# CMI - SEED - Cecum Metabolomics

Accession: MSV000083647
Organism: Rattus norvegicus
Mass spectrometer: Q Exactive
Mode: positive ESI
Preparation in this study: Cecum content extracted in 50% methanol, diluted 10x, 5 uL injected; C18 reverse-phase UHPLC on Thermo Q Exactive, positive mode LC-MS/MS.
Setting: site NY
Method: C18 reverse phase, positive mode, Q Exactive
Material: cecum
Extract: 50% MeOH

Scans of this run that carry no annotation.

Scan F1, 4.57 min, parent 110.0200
- 67.0545 | 0.19
- 69.0449 | 0.02
- 77.9987 | 0.09
- 81.0698 | 0.04
- 87.0039 | 1.00
- 93.0448 | 0.02
- 96.0090 | 0.09

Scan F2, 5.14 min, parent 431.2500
- 106.1260 | 0.08
- 413.2342 | 0.20
- 431.2464 | 1.00

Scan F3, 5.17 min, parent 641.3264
- 50.0173 | 0.04
- 97.1060 | 0.04
- 212.0652 | 0.26
- 224.0656 | 1.00
- 315.1664 | 0.06
- 337.1484 | 0.48
- 351.2201 | 0.05

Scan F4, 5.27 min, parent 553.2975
- 148.0732 | 0.21
- 166.1226 | 0.05
- 202.0833 | 1.00
- 327.1667 | 0.25
- 382.8163 | 0.05

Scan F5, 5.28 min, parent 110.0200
- 67.0543 | 0.03
- 72.9373 | 0.04
- 77.9987 | 0.11
- 86.0063 | 0.03
- 87.0039 | 1.00
- 96.0090 | 0.10

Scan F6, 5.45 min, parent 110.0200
- 67.0544 | 0.03
- 72.9372 | 0.03
- 77.9987 | 0.12
- 86.0062 | 0.03
- 87.0039 | 1.00
- 88.0041 | 0.03
- 90.9476 | 0.03
- 96.0088 | 0.09

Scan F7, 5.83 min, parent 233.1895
- 84.9302 | 0.05
- 140.1706 | 0.05
- 217.1586 | 0.13
- 219.2452 | 0.05
- 233.1878 | 1.00

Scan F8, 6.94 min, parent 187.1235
- 70.9940 | 0.03
- 77.9118 | 0.03
- 88.0217 | 0.22
- 122.9645 | 0.07
- 122.9962 | 0.04
- 135.9104 | 0.03
- 147.1031 | 0.03
- 187.1227 | 1.00

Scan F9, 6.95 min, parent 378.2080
- 144.1664 | 0.05
- 333.1505 | 0.05
- 335.1652 | 0.42
- 337.1812 | 1.00
- 353.1776 | 0.07
- 355.1913 | 0.44
- 378.2094 | 0.06

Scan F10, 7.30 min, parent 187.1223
- 62.0834 | 0.02
- 83.0854 | 0.03
- 88.0214 | 0.23
- 122.9642 | 0.12
- 187.1227 | 1.00

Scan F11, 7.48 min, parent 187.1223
- 71.0485 | 0.02
- 83.0854 | 0.03
- 88.0215 | 0.18
- 122.9647 | 0.07
- 187.1223 | 1.00

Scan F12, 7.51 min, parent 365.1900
- 51.9139 | 0.06
- 55.9359 | 0.05
- 72.9372 | 0.07
- 90.0256 | 0.06
- 281.1196 | 0.28
- 283.1347 | 0.11
- 299.1295 | 0.12
- 301.1454 | 1.00
- 302.1469 | 0.09
- 319.1581 | 0.56

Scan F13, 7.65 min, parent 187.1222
- 77.9645 | 0.02
- 83.0855 | 0.04
- 88.0215 | 0.17
- 122.9642 | 0.09
- 125.1373 | 0.02
- 148.1410 | 0.02
- 162.0092 | 0.02
- 163.9335 | 0.02
- 187.1225 | 1.00

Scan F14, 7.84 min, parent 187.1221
- 61.9588 | 0.02
- 83.0853 | 0.03
- 88.0215 | 0.18
- 113.1508 | 0.02
- 122.9640 | 0.09
- 174.7895 | 0.02
- 187.1222 | 1.00

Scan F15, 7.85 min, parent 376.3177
- 54.0833 | 0.02
- 79.9994 | 0.03
- 80.9016 | 0.03
- 109.1098 | 0.03
- 249.7700 | 0.03
- 251.8414 | 0.03
- 331.1354 | 0.04
- 333.1490 | 0.21
- 335.1656 | 1.00
- 336.1691 | 0.18
- 376.3195 | 0.22

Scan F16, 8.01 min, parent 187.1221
- 52.0149 | 0.02
- 61.0515 | 0.02
- 88.0213 | 0.12
- 122.9642 | 0.08
- 141.0344 | 0.02
- 145.9790 | 0.02
- 183.8257 | 0.02
- 187.1222 | 1.00

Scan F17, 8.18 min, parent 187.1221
- 83.0854 | 0.02
- 85.9521 | 0.01
- 88.0213 | 0.12
- 96.9726 | 0.01
- 122.9643 | 0.11
- 172.0993 | 0.01
- 187.1223 | 1.00

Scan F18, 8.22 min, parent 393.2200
- 163.7956 | 0.03
- 307.1357 | 0.12
- 308.1395 | 0.04
- 309.1503 | 0.29
- 311.1651 | 0.21
- 327.1609 | 0.06
- 329.1761 | 1.00
- 330.1797 | 0.14
- 347.1881 | 0.31

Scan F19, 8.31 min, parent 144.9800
- 62.9293 | 0.20
- 103.9554 | 0.15
- 121.9658 | 1.00
- 144.9818 | 0.04

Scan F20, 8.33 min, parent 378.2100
- 72.9371 | 0.04
- 87.8921 | 0.02
- 126.8352 | 0.03
- 333.1494 | 0.06
- 335.1648 | 0.30
- 337.1814 | 1.00
- 337.2223 | 0.04
- 338.1848 | 0.11
- 347.7505 | 0.03
- 348.8027 | 0.03
- 355.0917 | 0.03
- 355.1923 | 0.72
- 356.1960 | 0.10
- 371.0044 | 0.03

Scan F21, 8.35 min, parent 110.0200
- 67.0544 | 0.04
- 68.0497 | 0.03
- 69.0449 | 0.06
- 70.0652 | 0.03
- 72.9372 | 0.03
- 77.9987 | 0.13
- 83.0603 | 0.02
- 86.0063 | 0.03
- 87.0039 | 1.00
- 88.0043 | 0.04
- 90.9475 | 0.02
- 93.0445 | 0.03
- 96.0090 | 0.07

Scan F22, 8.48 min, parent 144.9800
- 62.9293 | 0.18
- 103.9553 | 0.14
- 120.9645 | 0.03
- 121.9659 | 1.00
- 144.9818 | 0.06

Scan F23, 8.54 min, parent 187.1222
- 88.0214 | 0.08
- 122.9641 | 0.07
- 145.9795 | 0.02
- 154.9541 | 0.01
- 160.0868 | 0.01
- 187.1222 | 1.00

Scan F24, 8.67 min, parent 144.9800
- 62.9293 | 0.17
- 103.9553 | 0.13
- 121.9658 | 1.00
- 144.9818 | 0.05

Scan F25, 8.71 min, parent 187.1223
- 83.0857 | 0.01
- 85.9953 | 0.01
- 88.0215 | 0.07
- 88.9315 | 0.01
- 122.9639 | 0.05
- 187.1223 | 1.00

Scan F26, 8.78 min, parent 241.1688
- 240.1506 | 0.05
- 240.1738 | 0.16
- 241.1447 | 0.07
- 241.1690 | 1.00

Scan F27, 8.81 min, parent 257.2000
- 77.1071 | 0.05
- 87.9769 | 0.08
- 169.8976 | 0.05
- 173.2249 | 0.05
- 173.9895 | 0.05
- 223.0099 | 0.05
- 257.2013 | 1.00

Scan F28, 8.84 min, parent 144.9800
- 62.9293 | 0.20
- 103.9553 | 0.14
- 121.9659 | 1.00
- 144.9818 | 0.05

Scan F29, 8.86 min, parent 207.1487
- 115.9638 | 1.00
- 116.9721 | 0.02
- 133.9742 | 0.26
- 148.0870 | 0.03
- 148.1121 | 0.10
- 156.9900 | 0.04
- 165.1140 | 0.05
- 165.9913 | 0.08
- 184.0015 | 0.07
- 190.0981 | 0.02
- 207.1486 | 0.36

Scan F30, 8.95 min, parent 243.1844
- 54.0798 | 0.03
- 63.0132 | 0.03
- 69.9493 | 0.03
- 88.0369 | 0.03
- 115.8865 | 0.03
- 162.1676 | 0.04
- 184.8884 | 0.14
- 243.1849 | 1.00
